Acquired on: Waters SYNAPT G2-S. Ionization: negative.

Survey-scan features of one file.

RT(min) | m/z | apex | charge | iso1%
11.26 | 463.297 | 4.2e2 | - | -
11.26 | 291.163 | 3.2e2 | - | -
11.26 | 382.233 | 2.9e2 | - | -
11.26 | 776.541 | 2.9e2 | - | -
11.26 | 306.918 | 1.9e2 | - | -
11.26 | 208.825 | 1.8e2 | - | -
11.26 | 98.938 | 1.3e2 | - | -
11.28 | 200.851 | 4.6e2 | - | -
11.28 | 411.129 | 4.2e2 | - | -
11.28 | 645.528 | 3.7e2 | - | -
11.28 | 102.957 | 3.6e2 | - | -
11.28 | 309.202 | 3.4e2 | - | -
11.28 | 786.576 | 2.9e2 | - | -
11.28 | 455.185 | 2.2e2 | - | -
11.28 | 248.974 | 1.9e2 | - | -
11.28 | 101.924 | 1.9e2 | - | -
11.28 | 421.135 | 1.7e2 | - | -
11.30 | 452.296 | 6.0e2 | - | -
11.30 | 435.310 | 5.4e2 | - | -
11.30 | 363.176 | 5.3e2 | - | -
11.30 | 335.225 | 4.8e2 | - | -
11.30 | 263.131 | 4.6e2 | - | -
11.30 | 339.217 | 4.3e2 | - | -
11.30 | 439.124 | 4.2e2 | - | -
11.30 | 264.856 | 3.6e2 | - | -
11.30 | 489.275 | 2.1e2 | - | -
11.30 | 351.252 | 2.0e2 | - | -
11.30 | 96.960 | 2.0e2 | - | -
11.30 | 146.966 | 1.9e2 | - | -
11.30 | 254.828 | 1.9e2 | - | -
11.30 | 845.666 | 1.7e2 | - | -
11.31 | 450.329 | 5.5e2 | - | -
11.31 | 511.288 | 2.8e2 | - | -
11.31 | 184.916 | 2.5e2 | - | -
11.31 | 365.072 | 2.2e2 | - | -
11.31 | 921.700 | 2.2e2 | - | -
11.31 | 266.853 | 2.2e2 | - | -
11.33 | 675.352 | 7.2e2 | 1 | 46
11.33 | 214.859 | 6.0e2 | - | -
11.33 | 218.852 | 5.6e2 | - | -
